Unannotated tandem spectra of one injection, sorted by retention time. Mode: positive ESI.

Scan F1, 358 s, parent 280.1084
94.061 / 3.6
103.052 / 2.6
107.041 / 2.7
108.046 / 2.3
110.057 / 5.1
115.055 / 5.7
119.043 / 2.4
120.053 / 8.4
123.075 / 2.5
130.063 / 2.1
144.039 / 4.1
190.061 / 2.9
245.067 / 2.1
261.163 / 2.0
263.080 / 100.0
264.081 / 25.0
278.146 / 2.9
280.108 / 60.7

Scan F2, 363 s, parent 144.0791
91.070 / 13.4
98.002 / 42.3
112.037 / 85.5
113.027 / 89.7
126.034 / 100.0

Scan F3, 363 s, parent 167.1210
93.039 / 34.4
94.054 / 51.5
95.063 / 89.9
103.043 / 41.4
106.050 / 49.5
107.053 / 56.5
109.043 / 51.5
110.102 / 53.5
117.054 / 28.3
121.065 / 37.4
123.087 / 100.0
124.100 / 37.4
125.074 / 39.4
133.066 / 34.4
133.159 / 20.2
135.110 / 46.5
139.080 / 65.7
140.040 / 43.4
148.086 / 37.4
149.104 / 71.7
167.124 / 34.4

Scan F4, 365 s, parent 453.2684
113.068 / 100.0
114.057 / 66.0
118.061 / 9.1
120.078 / 12.1
124.129 / 9.4
126.063 / 13.4
130.069 / 30.6
133.096 / 9.1
137.010 / 8.8
137.106 / 9.4
146.060 / 11.4
170.064 / 9.1
227.137 / 32.1
249.135 / 8.8
262.141 / 9.6
271.082 / 10.9
274.122 / 12.4
285.148 / 12.1
291.144 / 10.7
293.145 / 11.6
295.136 / 11.4
300.119 / 10.7
303.097 / 9.6
316.122 / 10.6
318.108 / 11.2
325.154 / 9.6
327.076 / 9.9
335.130 / 13.7
391.162 / 9.4
410.069 / 12.7
417.129 / 15.5
423.163 / 10.1
434.182 / 15.1
435.189 / 22.8
437.170 / 12.9
451.190 / 39.6

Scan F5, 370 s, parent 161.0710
89.034 / 53.2
89.123 / 6.4
89.925 / 16.0
93.040 / 44.7
102.008 / 42.6
103.036 / 52.1
105.055 / 43.6
106.073 / 52.1
115.036 / 45.8
116.040 / 89.4
117.054 / 100.0
120.048 / 25.5
124.033 / 35.1
130.069 / 92.5
131.054 / 44.7
132.036 / 53.2
134.071 / 13.8
136.055 / 8.5
144.074 / 81.9

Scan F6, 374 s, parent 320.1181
96.052 / 3.9
99.059 / 1.8
103.053 / 2.1
105.061 / 2.3
106.047 / 1.3
107.058 / 11.1
108.069 / 2.0
110.058 / 2.9
111.039 / 1.3
118.078 / 1.5
119.054 / 1.6
121.068 / 4.6
122.066 / 4.2
123.073 / 3.3
124.082 / 1.8
130.078 / 2.8
148.092 / 1.3
158.065 / 3.7
164.078 / 1.4
255.135 / 1.9
257.171 / 1.6
264.133 / 1.5
273.151 / 3.9
274.131 / 2.7
274.996 / 1.6
281.147 / 1.6
282.047 / 1.4
283.116 / 1.8
285.101 / 2.2
292.099 / 1.3
300.142 / 1.7
302.132 / 3.4
304.117 / 2.1
318.122 / 4.2
318.279 / 1.8
320.122 / 100.0

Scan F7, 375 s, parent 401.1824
91.048 / 1.7
101.052 / 1.7
103.051 / 1.6
105.035 / 4.1
109.073 / 3.3
110.064 / 4.3
118.065 / 1.6
121.074 / 2.7
123.078 / 5.7
129.059 / 3.2
130.070 / 4.1
147.041 / 3.1
149.083 / 1.6
161.970 / 1.7
233.179 / 1.8
248.109 / 1.6
269.143 / 2.3
280.134 / 1.8
288.083 / 4.7
297.141 / 2.1
298.130 / 1.7
313.116 / 1.9
324.143 / 1.8
334.022 / 1.7
341.130 / 2.4
358.231 / 2.0
359.169 / 2.1
368.136 / 4.6
370.119 / 1.6
371.169 / 21.4
372.174 / 5.4
382.146 / 1.8
383.160 / 2.7
384.186 / 3.5
399.185 / 5.5
401.180 / 100.0

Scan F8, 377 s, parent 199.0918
98.051 / 2.5
101.038 / 6.5
102.040 / 4.5
103.051 / 20.7
109.074 / 2.4
113.034 / 4.4
114.051 / 3.6
115.051 / 7.8
116.056 / 2.1
117.056 / 10.4
119.045 / 9.2
120.049 / 2.9
125.044 / 2.5
126.046 / 37.4
127.053 / 100.0
128.049 / 93.0
129.047 / 20.3
130.057 / 11.3
132.051 / 2.9
141.052 / 2.7
145.066 / 20.9
146.062 / 19.4
152.048 / 3.0
153.057 / 21.2
154.066 / 69.4
155.063 / 77.1
156.064 / 10.2
169.076 / 3.0
179.060 / 8.2
180.060 / 3.2
181.078 / 59.8
182.079 / 9.0
199.089 / 3.4

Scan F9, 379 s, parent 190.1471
91.055 / 30.7
92.043 / 16.5
93.048 / 22.6
94.062 / 18.4
102.050 / 26.4
103.050 / 44.3
104.052 / 25.5
105.043 / 24.5
106.049 / 56.6
107.061 / 100.0
108.056 / 15.6
109.052 / 42.0
110.049 / 39.2
111.048 / 19.8
116.075 / 84.0
117.070 / 19.3
122.034 / 5.7
128.049 / 26.0
130.083 / 22.2
132.057 / 18.4
133.065 / 34.0
143.034 / 8.0
146.066 / 25.0
150.075 / 22.6

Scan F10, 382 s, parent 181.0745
91.052 / 10.3
92.055 / 5.9
93.068 / 6.4
94.070 / 2.2
95.040 / 2.8
97.077 / 3.9
97.950 / 2.1
99.019 / 4.3
102.039 / 4.3
103.051 / 49.7
104.052 / 4.8
105.058 / 2.3
106.078 / 2.4
110.053 / 2.6
112.111 / 2.5
113.041 / 2.2
117.060 / 4.5
121.064 / 100.0
122.069 / 7.4
126.042 / 6.1
128.053 / 3.7
129.064 / 2.7
140.040 / 2.1
153.066 / 4.8
154.060 / 7.2
155.081 / 2.5
168.071 / 3.2

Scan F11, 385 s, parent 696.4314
153.139 / 12.1
181.136 / 18.1
182.136 / 2.1
227.148 / 22.5
228.150 / 3.3
453.271 / 100.0
454.273 / 34.9
455.273 / 5.2

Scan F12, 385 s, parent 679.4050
114.054 / 7.2
153.128 / 7.5
171.087 / 6.1
227.136 / 15.6
275.086 / 6.4
285.106 / 7.5
305.138 / 8.1
307.171 / 8.2
341.169 / 8.2
344.132 / 6.1
346.028 / 6.1
347.142 / 6.1
349.978 / 8.8
360.176 / 7.0
376.138 / 6.1
381.192 / 6.3
383.147 / 10.2
389.126 / 11.7
400.201 / 6.1
436.182 / 6.3
440.124 / 7.2
444.188 / 8.2
447.199 / 8.7
450.113 / 8.7
451.070 / 6.3
452.184 / 9.1
453.268 / 100.0
454.159 / 11.8
454.269 / 28.2
455.165 / 16.2
456.163 / 12.0
479.120 / 8.5
493.102 / 6.1
535.202 / 8.1
663.246 / 6.4
677.234 / 6.6

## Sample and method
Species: Bacteria (unidentified marine isolate)
MS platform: micrOTOF-Q II
Run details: method: C18 reverse phase, ESI positive, micrOTOF-Q II; medium: A1 liquid medium; insecticidal activity class: C; material: bacterial culture extract; extract: ethyl acetate
Study: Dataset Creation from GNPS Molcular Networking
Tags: Marine, Bacteria
